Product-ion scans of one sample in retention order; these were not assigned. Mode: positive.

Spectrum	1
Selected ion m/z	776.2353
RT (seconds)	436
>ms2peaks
355.060 100.0
299.049 55.8
359.018 45.9
223.045 36.5
356.060 35.6
284.995 25.5
371.092 25.4
357.059 22.6
429.082 18.4
300.049 16.7
225.025 16.4
281.038 14.5
372.093 13.9
360.018 12.9
361.019 11.9
297.071 10.7
194.982 9.7
167.032 9.1
//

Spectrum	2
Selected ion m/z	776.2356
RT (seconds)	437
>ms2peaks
355.060 100.0
299.049 52.9
359.020 44.2
356.061 31.8
371.093 31.2
223.046 29.8
284.996 24.1
429.084 23.9
357.059 21.7
360.018 17.5
225.027 15.0
300.048 14.5
372.093 13.9
194.981 12.7
281.038 10.6
361.016 10.1
297.069 9.7
431.083 7.4
//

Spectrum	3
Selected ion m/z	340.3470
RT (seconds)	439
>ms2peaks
340.347 100.0
338.278 12.8
88.041 9.8
95.051 8.0
256.249 7.7
97.067 7.6
79.017 6.7
114.058 6.3
100.042 5.7
165.023 5.4
//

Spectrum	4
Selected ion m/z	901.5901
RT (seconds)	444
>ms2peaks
901.591 100.0
645.344 10.1
659.362 4.0
314.263 2.9
300.259 1.6
647.351 1.4
299.248 1.4
618.316 1.4
617.322 1.4
194.982 1.3
365.090 1.3
//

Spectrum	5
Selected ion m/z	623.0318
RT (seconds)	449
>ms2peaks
540.004 100.0
623.031 87.8
477.985 38.9
558.015 36.2
475.989 25.4
393.963 25.1
455.982 21.5
415.968 15.0
413.969 14.7
331.943 14.0
541.007 10.6
351.950 8.7
457.980 7.1
289.929 6.4
269.923 5.9
353.947 5.8
125.962 5.1
291.925 4.8
//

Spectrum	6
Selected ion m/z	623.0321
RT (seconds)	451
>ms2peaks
540.004 100.0
623.032 90.1
477.985 38.2
558.015 30.8
393.963 21.2
475.991 20.9
455.982 20.3
413.970 15.6
415.966 13.2
331.943 12.5
351.950 9.4
289.929 9.1
541.006 8.1
457.981 6.4
353.947 5.4
373.958 5.3
287.935 5.0
291.926 4.9
//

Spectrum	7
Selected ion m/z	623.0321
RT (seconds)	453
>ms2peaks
540.003 100.0
623.032 84.7
477.986 37.8
558.015 28.3
475.988 23.4
393.963 21.4
455.982 18.1
415.965 13.0
413.971 12.2
331.944 11.0
541.006 9.4
351.949 9.2
289.930 7.9
457.978 6.8
329.948 6.1
395.960 4.9
269.922 4.6
353.946 4.6
//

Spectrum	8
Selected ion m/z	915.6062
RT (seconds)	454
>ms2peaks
915.606 100.0
645.344 4.7
673.369 4.6
//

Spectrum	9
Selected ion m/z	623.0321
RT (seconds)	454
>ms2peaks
540.004 100.0
623.032 78.7
477.985 40.2
558.016 33.7
475.988 24.4
393.963 24.3
455.981 21.7
413.971 14.6
415.966 14.5
331.942 12.5
541.006 9.8
351.952 9.2
289.929 7.4
457.979 5.9
287.933 4.9
290.914 4.9
395.959 4.7
291.926 4.2
//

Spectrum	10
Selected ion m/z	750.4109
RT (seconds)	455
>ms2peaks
709.382 100.0
711.383 56.6
710.388 53.8
712.385 20.0
713.377 3.6
750.407 3.0
194.983 2.6
//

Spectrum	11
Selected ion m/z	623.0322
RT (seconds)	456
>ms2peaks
540.004 100.0
623.032 84.3
477.986 40.0
558.016 36.8
393.964 25.3
475.989 24.6
455.982 20.8
413.970 17.1
415.966 13.4
331.943 12.2
351.951 10.7
541.006 9.7
289.932 7.7
457.978 6.6
269.923 5.5
290.914 5.5
333.939 4.7
287.934 4.6
//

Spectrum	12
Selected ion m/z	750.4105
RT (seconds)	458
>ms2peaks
709.382 100.0
711.382 65.9
710.385 47.2
712.386 20.1
713.387 6.7
693.351 4.4
//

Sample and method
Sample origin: Staphylococcus sp.
Acquired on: impact HD
Material: culture extract of skin isolate
Medium: TSB
Extract: SPE HLB, 100% MeOH elution
Setting: human skin isolate
Dataset: Human Skin Microbiome Isolates
